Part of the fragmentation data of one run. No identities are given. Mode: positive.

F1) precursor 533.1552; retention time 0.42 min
strong (>30%): 191.0388 200.0429 272.0648 281.0711 362.0958
medium (5-30%): 145.0459 209.0501 261.0288 263.0571 279.0366 282.0739 321.0522 399.0858 443.1191

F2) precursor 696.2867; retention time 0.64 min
strong (>30%): 477.1755
medium (5-30%): 276.0753 294.0859 459.1653 478.1789
weak (<5%): 258.0649 277.0792 347.1125 388.1285 460.1696 479.1795 481.1673

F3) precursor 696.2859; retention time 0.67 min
strong (>30%): 477.1759
medium (5-30%): 276.0756 294.0857 459.1659 478.1793
weak (<5%): 258.0649 277.0793 347.1129 388.1284 460.1689 479.1802 481.1697

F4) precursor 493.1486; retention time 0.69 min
strong (>30%): 202.1079 274.0366 292.0463
medium (5-30%): 226.0155 234.0421 244.0271 256.0256 275.0397 293.0507 345.0753 363.0856 457.1255 475.1400 493.1457

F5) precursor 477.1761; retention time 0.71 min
strong (>30%): 276.0754 294.0851
medium (5-30%): 146.0118 218.0707 236.0798 258.0656 277.0773 459.1654 477.1750
weak (<5%): 164.0224 182.0322 200.0592 246.0648 347.1147

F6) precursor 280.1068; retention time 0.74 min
strong (>30%): 95.0492 159.0489 161.0487 168.0540 169.0170 179.0587 187.0276 205.0388 215.0755 223.0486
medium (5-30%): 121.0329 143.0375 146.0593 224.0805

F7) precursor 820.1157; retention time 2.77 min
strong (>30%): 199.0938
medium (5-30%): 200.0976 644.0080
weak (<5%): 203.0533 622.0284

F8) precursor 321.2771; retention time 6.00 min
strong (>30%): 209.1509
medium (5-30%): 139.0726 149.0129 210.1547 321.2755

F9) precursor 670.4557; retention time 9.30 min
strong (>30%): 670.4540
medium (5-30%): 667.4047 668.4004
weak (<5%): 573.4783

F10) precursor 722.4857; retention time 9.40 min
strong (>30%): 595.4722 596.4760
medium (5-30%): 95.0871 107.0871 121.0965 133.0999 135.1158 183.0413 261.2224 317.2450 335.2556 577.5082 578.5103 597.4813

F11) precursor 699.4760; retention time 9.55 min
strong (>30%): 699.4760
weak (<5%): 598.5031

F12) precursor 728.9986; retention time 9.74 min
strong (>30%): 728.9978
medium (5-30%): 727.4726
weak (<5%): 505.3273 601.5182

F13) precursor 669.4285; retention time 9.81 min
strong (>30%): 669.4294
medium (5-30%): 646.4237 646.9319 647.9289 667.4038
weak (<5%): 573.4846 622.0281

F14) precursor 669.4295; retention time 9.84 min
strong (>30%): 669.4285
medium (5-30%): 573.4925 646.9376 667.4008
weak (<5%): 622.0302 646.4267

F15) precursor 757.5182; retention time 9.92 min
strong (>30%): 184.0738 757.5178
medium (5-30%): 185.0746
weak (<5%): 117.0913 629.5417 755.4453

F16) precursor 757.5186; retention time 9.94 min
strong (>30%): 184.0732 757.5167
medium (5-30%): 185.0772
weak (<5%): 124.9960 186.0783 573.4854 755.4549

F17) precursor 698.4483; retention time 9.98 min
strong (>30%): 698.4503
medium (5-30%): 573.4880 598.4917 599.5048
weak (<5%): 87.0445 574.4918 575.4939 576.5073 597.4825 600.5060 675.4435 675.9421 676.4565

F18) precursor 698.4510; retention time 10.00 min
strong (>30%): 698.4488
medium (5-30%): 573.4896 575.5049 597.4842 599.5031 603.5380 675.4597 675.9587
weak (<5%): 95.0850 365.1085 598.4887 600.5057 601.5179 676.4641

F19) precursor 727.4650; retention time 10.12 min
strong (>30%): 727.4720
medium (5-30%): 599.5053 600.5009 704.4573
weak (<5%): 603.5255

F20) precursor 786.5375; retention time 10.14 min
strong (>30%): 184.0736 786.5384
medium (5-30%): 185.0761
weak (<5%): 125.0005 505.3287 563.3681 621.4221 657.5837 659.5975 660.5962 664.6234 783.5110 783.5743 784.5917

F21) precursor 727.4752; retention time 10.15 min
strong (>30%): 727.4729
medium (5-30%): 600.5067
weak (<5%): 87.0450 365.1083 599.5032 602.5135 603.5340 704.4650 704.9659

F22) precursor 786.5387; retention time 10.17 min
strong (>30%): 184.0732 786.5387
medium (5-30%): 185.0756
weak (<5%): 124.9995 175.1325 389.2506 447.2926 505.3408 657.5840 659.5959 660.6058 664.6366 783.5784 784.5725

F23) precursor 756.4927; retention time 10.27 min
strong (>30%): 184.0725 756.4921
weak (<5%): 314.2758 573.4869 575.5045 630.5238

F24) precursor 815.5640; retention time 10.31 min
strong (>30%): 815.5607
medium (5-30%): 184.0750 591.4965 685.6180 686.6186 692.6530
weak (<5%): 313.2722 314.2776 353.2746 592.5016 687.6287 692.5936 693.6581

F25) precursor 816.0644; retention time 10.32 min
strong (>30%): 816.0634
medium (5-30%): 591.4977 592.4982 686.6176 692.6561 814.5457
weak (<5%): 184.0721 313.2801 337.1035 353.2649 447.2966 579.2879 687.6142 693.6576

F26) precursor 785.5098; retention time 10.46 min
strong (>30%): 184.0730 785.5128
weak (<5%): 124.9998 185.0750 475.2879 591.3666 599.5032 658.5778 659.6024 762.5095 763.0054 763.5103 782.5725 783.5560

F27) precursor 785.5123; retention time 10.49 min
strong (>30%): 184.0735 785.5148
medium (5-30%): 185.0776
weak (<5%): 124.9992 475.2909 591.3787 657.5871 659.5976 660.5962 762.5109 763.0124 763.5150 782.5676 783.5712

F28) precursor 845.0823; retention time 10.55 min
strong (>30%): 845.0820
medium (5-30%): 617.5146 843.5660
weak (<5%): 148.9922 283.0169 389.2614 618.5275 674.6086 737.5126 841.5770 843.4249

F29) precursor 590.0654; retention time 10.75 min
strong (>30%): 590.0640
medium (5-30%): 587.5519

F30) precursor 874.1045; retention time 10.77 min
strong (>30%): 874.1036
medium (5-30%): 872.5906
weak (<5%): 157.1228 190.9041 563.3748 597.4849 621.4182 679.4556 685.6063 737.5001

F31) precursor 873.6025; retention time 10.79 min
strong (>30%): 873.6019
weak (<5%): 117.0927 152.0842 186.1262 365.1084 389.2528 505.3332 563.3732 679.4702 685.6152 737.5086 795.5414

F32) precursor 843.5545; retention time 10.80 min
strong (>30%): 843.5569
medium (5-30%): 597.4882 617.5103
weak (<5%): 87.0447 124.0850 200.1217 465.2361 467.2469 475.2860 533.3273 591.3682 598.4926 618.5210 649.4185

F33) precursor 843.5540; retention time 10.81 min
strong (>30%): 843.5545
medium (5-30%): 597.4891
weak (<5%): 124.0881 203.1266 467.2535 475.2864 533.3323 591.3839 598.4872 617.5060 618.5158 707.4614 820.5421 840.6513

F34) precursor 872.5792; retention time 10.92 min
strong (>30%): 872.5746
weak (<5%): 87.0436 365.1101 649.4118 685.6139 765.5045

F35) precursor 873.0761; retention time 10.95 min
strong (>30%): 873.0773
weak (<5%): 229.1455 417.2480 533.3286 591.3694 592.3776 649.4194 650.4222 707.4640 708.4658 823.5474 850.0943 869.5415 870.0984

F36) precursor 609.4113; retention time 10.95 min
strong (>30%): 609.4148
medium (5-30%): 310.3200
weak (<5%): 282.2794

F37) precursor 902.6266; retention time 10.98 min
strong (>30%): 902.6217
weak (<5%): 99.0814 117.0900 175.1361 186.1289 389.2512 505.3356 621.4127 737.4922 795.5633 853.5931

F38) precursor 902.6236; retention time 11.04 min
strong (>30%): 902.6225
weak (<5%): 117.0891 215.1535 505.3330 563.3787 621.4161 679.4625 767.4628

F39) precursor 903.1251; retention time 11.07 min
strong (>30%): 901.5976 903.1251
weak (<5%): 389.2578

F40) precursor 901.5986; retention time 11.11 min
strong (>30%): 901.5985
weak (<5%): 87.0451 200.1178 475.2800 533.3313 591.3729 649.4077 707.4615 823.5482 899.1208 899.6268

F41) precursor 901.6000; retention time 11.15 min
strong (>30%): 901.5982
weak (<5%): 87.0433 200.1222 417.2475 475.2823 533.3287 591.3743 649.4254 707.4689 765.4936 878.5885 881.5809 899.1110 899.6151

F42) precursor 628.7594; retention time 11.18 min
strong (>30%): 628.7571
medium (5-30%): 625.3940
weak (<5%): 389.2425 513.2604

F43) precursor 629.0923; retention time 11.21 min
strong (>30%): 629.0937
weak (<5%): 447.2993 467.3185 505.3305 563.3690 585.5322 621.4081 626.3959

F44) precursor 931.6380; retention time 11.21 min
strong (>30%): 931.6458
medium (5-30%): 767.4612 768.4615
weak (<5%): 215.1465 331.2251 447.2924 621.4097 853.5873

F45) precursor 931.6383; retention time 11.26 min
strong (>30%): 931.6411
medium (5-30%): 767.4596
weak (<5%): 99.0816 186.1231 215.1490 564.3781 621.4191 768.4635

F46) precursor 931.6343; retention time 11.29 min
strong (>30%): 931.6282
medium (5-30%): 767.4581
weak (<5%): 87.0459 99.0811 157.1265 417.2314 707.4539 737.5110 765.5057 768.4582 823.5517 928.6422 929.1484 930.0626

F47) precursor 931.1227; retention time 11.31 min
strong (>30%): 931.1183
weak (<5%): 117.0918 200.1203 417.2478 475.2945 533.3264 591.3802 649.4294 767.4540 768.4593 881.5779 928.1405 928.6362 929.1409

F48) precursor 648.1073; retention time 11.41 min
strong (>30%): 648.1056
weak (<5%): 337.1013 389.2562 438.2872 496.3298

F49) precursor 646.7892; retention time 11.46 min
strong (>30%): 438.2876 447.2880 467.3016 563.3669 632.4286

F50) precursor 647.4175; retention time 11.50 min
strong (>30%): 647.4219
medium (5-30%): 313.1934 342.2158 409.2703 447.2929 525.8575 632.0927 632.4194 632.7533 645.2570

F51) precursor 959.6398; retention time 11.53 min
strong (>30%): 959.6380
weak (<5%): 475.2886 707.4695 765.4987 957.1683

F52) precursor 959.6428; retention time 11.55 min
strong (>30%): 959.6383
weak (<5%): 117.0895 200.1209 475.2848 591.3707

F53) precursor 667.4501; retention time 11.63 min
strong (>30%): 667.4478
medium (5-30%): 262.2560 280.2637 298.2740 648.6216
weak (<5%): 651.4407

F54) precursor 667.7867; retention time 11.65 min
strong (>30%): 667.7881
weak (<5%): 280.2618 368.3977 467.2990 648.6342 651.4365

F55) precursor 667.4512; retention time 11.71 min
strong (>30%): 667.4502
weak (<5%): 447.2944 651.4307 651.7663 652.1010

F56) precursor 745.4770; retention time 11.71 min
strong (>30%): 148.9967 577.4461 619.4698 745.4806
medium (5-30%): 383.3159 405.2987 465.2337 578.3953 578.4460 597.4874 598.4949 620.4762 621.4673 743.4570

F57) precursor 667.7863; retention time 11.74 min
strong (>30%): 667.7873
weak (<5%): 313.1945 409.2645 496.3316 510.3401 563.3694 583.8937 622.4203 648.6241 651.4281 651.7695 652.1028 665.3679 665.5394

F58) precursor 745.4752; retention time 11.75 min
strong (>30%): 148.9969 577.4437 578.4462 619.4701 745.4767
medium (5-30%): 383.3148 405.3015 579.4509 597.4880 598.4939 617.4539 620.4699 621.4802 743.4572

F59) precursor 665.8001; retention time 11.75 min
strong (>30%): 389.2568 409.2662 438.7922 539.3400 651.4422 651.7739 652.0995 652.7664 663.4862

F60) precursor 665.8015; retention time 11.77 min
strong (>30%): 87.0446 313.1993 380.2442 389.2242 409.2672 438.2839 447.3006 651.4331 651.7762 663.4711

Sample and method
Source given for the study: food metagenome
Acquired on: maXis
Sample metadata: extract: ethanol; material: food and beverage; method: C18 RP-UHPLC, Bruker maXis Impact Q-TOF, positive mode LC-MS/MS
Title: Global Foodomics dataset 3500
